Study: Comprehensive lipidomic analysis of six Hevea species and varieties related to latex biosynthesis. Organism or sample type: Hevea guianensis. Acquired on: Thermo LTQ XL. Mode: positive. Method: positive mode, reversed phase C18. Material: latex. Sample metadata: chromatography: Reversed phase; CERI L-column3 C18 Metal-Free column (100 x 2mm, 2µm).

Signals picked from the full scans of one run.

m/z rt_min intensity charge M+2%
415.1 16.11 3.7e3 - -
687.2 16.16 3.8e3 - -
519.2 16.16 3.7e3 - -
707.4 16.19 5.0e3 - -
886.5 16.19 3.3e3 - -
870.7 16.19 2.8e3 - -
327.2 16.20 3.5e3 - -
858.5 16.21 2.8e3 - -
209.1 16.24 3.3e3 - -
886.5 16.25 5.3e3 1 -
639.2 16.25 2.7e3 - -
219.2 16.29 3.6e3 - -
534.5 16.34 4.5e3 - -
808.2 16.34 2.7e3 - -
203.1 16.34 2.5e3 - -
714.5 16.36 3.1e3 - -
697.6 16.37 2.1e3 - -
531.4 16.48 4.1e3 - -
519.2 16.48 3.9e3 - -
209.1 16.65 3.6e3 - -
331.2 16.65 2.3e3 - -
597.3 16.65 2.0e3 - -
223.1 16.91 4.8e3 - -
225.0 16.91 2.8e3 - -
283.2 16.91 1.6e3 - -
1227.8 17.08 5.0e3 - -
281.1 17.08 2.9e3 - -
727.5 17.08 2.7e3 - -
341.1 17.22 4.8e3 - -
812.6 17.27 4.5e3 - -
331.2 17.27 2.6e3 - -
519.2 17.33 4.1e3 - -
1003.3 17.33 3.0e3 - -
297.1 17.40 3.0e3 - -
884.3 17.47 3.4e3 - -
563.5 17.59 3.0e3 - -
1172.7 17.60 2.6e3 - -
575.5 17.63 4.7e3 - -
315.4 17.66 2.0e3 - -
497.2 17.76 5.1e3 - -
221.1 17.76 3.0e3 - -
225.0 17.86 2.6e3 - -
299.1 17.91 5.2e3 - -
762.3 17.95 4.4e3 - -
427.1 17.95 2.3e3 - -
603.5 17.98 2.7e3 - -
249.1 18.01 2.8e3 - -
808.2 18.02 3.6e3 - -
544.5 18.07 4.6e3 - -
487.3 18.07 3.3e3 - -
331.2 18.14 3.2e3 - -
231.2 18.14 2.2e3 - -
687.2 18.21 3.2e3 - -
596.2 18.21 3.1e3 - -
532.4 18.22 3.7e3 - -
349.2 18.22 3.0e3 - -
203.1 18.22 1.8e3 - -
445.1 18.25 5.2e3 - -
779.6 18.25 3.3e3 - -
1000.3 18.25 2.2e3 - -
537.5 18.28 4.4e3 - -
1003.3 18.28 3.2e3 - -
819.6 18.45 5.3e3 - -
814.6 18.45 5.1e3 - -
519.2 18.45 5.1e3 - -
291.2 18.65 4.9e3 - -
1235.8 18.72 3.9e3 - -
223.1 18.80 4.7e3 - -
790.4 18.82 4.0e3 - -
718.5 18.85 4.9e3 - -
596.2 18.85 1.7e3 - -
884.3 18.90 3.6e3 - -
745.5 18.90 3.0e3 - -
221.1 18.90 3.0e3 - -
519.2 18.97 3.5e3 - -
209.2 18.97 1.9e3 - -
735.7 19.04 4.2e3 - -
724.5 19.04 2.7e3 - -
415.1 19.17 5.0e3 - -
219.2 19.17 3.7e3 - -
281.1 19.24 4.8e3 - -
713.2 19.24 3.1e3 - -
413.3 19.29 1.5e3 - -
297.1 19.34 2.4e3 - -
763.3 19.34 2.0e3 - -
503.1 19.35 5.1e3 - -
718.5 19.35 3.1e3 - -
702.5 19.37 3.2e3 - -
790.4 19.40 4.7e3 1 -
639.2 19.40 2.8e3 - -
1003.3 19.41 4.8e3 - -
767.3 19.43 3.5e3 - -
687.2 19.43 3.1e3 - -
745.3 19.46 4.3e3 - -
532.4 19.46 3.6e3 - -
225.0 19.46 2.4e3 - -
221.1 19.47 2.8e3 - -
793.2 19.47 2.8e3 - -
349.2 19.47 2.7e3 - -
737.2 19.48 4.2e3 - -
487.3 19.48 3.7e3 - -
1004.3 19.48 3.2e3 - -
1163.6 19.48 2.2e3 - -
604.5 19.48 2.0e3 - -
523.5 19.50 4.5e3 - -
497.2 19.50 3.7e3 - -
732.6 19.53 4.5e3 - -
223.0 19.53 4.3e3 - -
691.5 19.53 3.6e3 - -
762.3 19.56 5.4e3 - -
813.2 19.56 3.9e3 - -
327.3 19.56 3.8e3 - -
219.2 19.94 3.1e3 - -
221.1 20.21 4.7e3 - -
728.6 20.21 3.7e3 - -
281.1 20.21 3.7e3 - -
225.0 20.21 3.0e3 - -
430.1 20.21 2.5e3 - -
684.2 20.26 5.2e3 - -
683.6 20.26 4.4e3 - -
790.3 20.26 4.0e3 - -
820.6 20.33 4.5e3 - -
231.2 20.33 2.3e3 - -
756.6 20.40 2.8e3 - -
829.2 20.40 2.7e3 - -
733.6 20.47 2.7e3 - -
885.3 20.47 2.3e3 - -
790.4 20.59 5.2e3 - -
1143.6 20.59 4.2e3 - -
1079.3 20.59 3.4e3 - -
814.2 20.59 2.7e3 - -
537.5 20.66 3.2e3 - -
762.3 20.69 4.2e3 - -
620.6 20.72 2.8e3 - -
719.5 20.77 5.4e3 - -
905.2 20.77 3.7e3 - -
1038.5 20.77 3.0e3 - -
427.1 20.77 2.5e3 - -
327.2 20.80 3.7e3 - -
441.3 20.80 2.3e3 - -
667.5 20.80 2.3e3 - -
504.1 20.80 1.9e3 - -
714.6 20.85 4.8e3 - -
836.3 20.85 3.3e3 - -
203.1 20.85 2.7e3 - -
1222.3 20.93 5.2e3 - -
1220.3 20.93 3.5e3 - -
1260.6 21.02 2.8e3 - -
770.6 21.22 5.2e3 - -
221.1 21.29 3.8e3 - -
225.0 21.29 3.0e3 - -
430.1 21.29 1.9e3 - -
313.2 21.36 3.4e3 - -
363.3 21.41 4.9e3 - -
427.1 21.41 1.8e3 - -
664.6 21.48 3.2e3 - -
777.6 21.48 2.3e3 - -
829.2 21.58 2.9e3 - -
665.5 21.58 2.6e3 - -
1146.6 21.58 2.4e3 - -
425.3 21.58 2.1e3 - -
297.1 21.65 3.2e3 - -
218.2 21.70 1.3e3 - -
745.3 21.77 5.1e3 1 -
687.2 21.77 3.3e3 - -
685.5 21.82 4.8e3 - -
219.2 21.82 4.1e3 - -
209.1 21.82 3.8e3 - -
341.1 21.85 5.3e3 - -
1079.3 21.85 3.7e3 - -
203.1 21.85 2.2e3 - -
639.2 21.89 4.6e3 - -
930.7 21.89 4.5e3 - -
231.2 21.89 2.3e3 - -
790.4 21.97 4.7e3 1 -
643.5 21.97 3.5e3 - -
993.4 21.97 3.5e3 - -
836.3 22.00 2.7e3 - -
665.4 22.00 2.4e3 - -
814.2 22.07 3.4e3 - -
219.2 22.14 5.0e3 - -
415.1 22.21 5.1e3 - -
737.2 22.21 4.5e3 - -
770.6 22.21 4.0e3 - -
687.2 22.21 3.4e3 - -
597.3 22.21 2.4e3 - -
927.2 22.27 4.8e3 - -
798.7 22.27 4.2e3 - -
577.1 22.27 3.4e3 - -
209.1 22.27 3.4e3 - -
487.3 22.27 2.9e3 - -
221.1 22.34 4.9e3 - -
1080.3 22.37 3.3e3 - -
746.3 22.37 1.8e3 - -
767.3 22.44 3.5e3 - -
503.1 22.51 5.0e3 - -
401.1 22.51 4.4e3 - -
829.2 22.58 3.0e3 - -
249.1 22.65 3.7e3 - -
860.6 22.65 3.5e3 - -
